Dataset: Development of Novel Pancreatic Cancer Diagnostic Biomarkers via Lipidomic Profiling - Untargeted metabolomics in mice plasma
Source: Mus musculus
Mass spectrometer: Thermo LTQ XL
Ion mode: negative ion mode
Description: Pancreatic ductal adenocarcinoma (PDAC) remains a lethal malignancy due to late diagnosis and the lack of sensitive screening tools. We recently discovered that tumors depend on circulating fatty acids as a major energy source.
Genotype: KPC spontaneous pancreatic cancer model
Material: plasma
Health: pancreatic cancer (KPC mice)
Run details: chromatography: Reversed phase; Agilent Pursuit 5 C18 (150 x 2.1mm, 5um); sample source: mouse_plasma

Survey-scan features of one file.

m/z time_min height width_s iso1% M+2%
173.0 0.81 3.2e4 22 - -
160.8 1.04 7.3e5 5 - -
162.8 1.04 7.1e5 5 - -
164.8 1.04 2.6e5 5 - -
154.9 1.04 1.3e5 5 - -
124.0 1.09 2.8e5 3 - -
152.9 1.09 2.6e5 3 - -
150.9 1.09 2.6e5 3 - -
215.0 1.10 1.5e6 6 - -
217.0 1.10 5.0e5 6 - -
94.9 1.10 4.8e5 7 - -
268.8 1.10 4.6e5 4 - -
270.8 1.10 3.0e5 4 - -
92.9 1.10 2.9e5 11 - -
266.8 1.10 2.8e5 3 - -
276.8 1.10 2.4e5 3 - -
210.8 1.10 2.2e5 3 - -
179.1 1.10 5.5e5 10 - -
269.1 1.10 4.0e5 6 - -
278.8 1.10 3.0e5 4 - -
101.0 1.10 1.9e5 9 - -
218.9 1.11 1.9e5 3 - -
220.9 1.11 1.8e5 2 - -
249.1 1.12 7.4e5 3 - -
286.9 1.12 2.5e5 14 - -
288.9 1.12 2.3e5 5 - -
228.9 1.16 2.9e5 14 - -
170.9 1.16 2.1e5 10 - -
298.9 1.16 1.7e5 10 - -
105.0 1.17 3.0e5 13 - -
89.0 1.21 2.0e5 10 - -
306.9 1.23 3.2e5 11 - -
113.0 1.25 1.3e6 11 - -
238.9 1.25 4.5e5 12 - -
181.0 1.25 2.7e5 9 - -
316.9 1.25 2.0e5 7 - -
157.0 1.26 1.2e6 11 - -
293.0 1.27 1.8e5 3 - -
103.0 1.29 9.3e5 14 - -
201.0 1.29 4.3e5 8 - -
296.9 1.29 3.1e5 13 - -
283.0 1.29 2.0e5 2 - -
230.9 1.29 1.8e5 11 - -
147.0 1.30 7.2e5 14 - -
149.0 1.30 2.4e5 8 - -
288.9 1.31 2.3e5 4 - -
220.9 1.31 1.8e5 2 - -
278.8 1.32 2.6e5 3 - -
92.9 1.32 2.4e5 13 - -
276.9 1.32 2.1e5 4 - -
410.2 1.32 1.9e5 3 - -
218.9 1.32 1.8e5 3 - -
187.0 1.33 1.0e6 4 - -
249.1 1.35 2.8e6 3 14 -
114.1 1.35 2.2e6 3 - -
172.0 1.36 3.0e5 3 - -
268.8 1.38 5.2e5 8 - -
266.8 1.38 3.4e5 6 - -
270.8 1.38 3.2e5 7 - -
152.9 1.38 2.8e5 14 - -
189.1 1.38 2.4e5 3 - -
223.1 1.38 2.4e5 3 - -
208.8 1.38 1.6e5 4 - -
162.8 1.39 1.1e6 51 - -
150.9 1.39 3.0e5 14 - -
210.8 1.39 2.2e5 9 - -
283.1 1.45 3.4e5 6 - -
148.0 1.45 1.8e5 4 - -
160.8 1.47 1.2e6 51 - -
251.1 1.47 9.9e5 6 - -
217.1 1.47 6.5e5 7 - -
164.8 1.47 3.7e5 49 - -
116.1 1.47 3.5e5 6 - -
338.1 1.47 3.0e5 6 - -
174.0 1.47 1.4e5 3 - -
173.1 1.48 4.0e5 7 - -
265.1 1.57 2.5e6 7 11 -
231.1 1.57 1.2e6 7 14 -
130.1 1.57 8.8e5 7 - -
299.1 1.57 8.5e5 7 - -
188.0 1.57 2.9e5 7 - -
323.1 1.57 2.9e5 6 - -
117.0 1.57 1.7e5 16 - -
222.0 1.57 1.3e5 4 - -
187.1 1.59 6.8e5 7 - -
164.1 1.59 6.0e5 7 - -
221.1 1.59 2.8e5 8 - -
154.9 1.72 1.5e5 36 - -
268.8 1.72 1.1e5 28 - -
92.9 1.73 1.0e5 29 - -
410.2 1.74 1.4e6 9 22 -
420.2 1.74 7.6e5 9 22 -
412.2 1.74 4.5e5 9 - -
374.2 1.74 4.3e5 10 - -
156.9 1.80 1.0e5 33 - -
297.2 1.81 1.2e5 10 - -
210.8 1.81 7.7e4 15 - -
270.8 1.81 6.4e4 13 - -
208.8 1.88 4.4e4 5 - -
158.9 1.95 8.1e4 14 - -
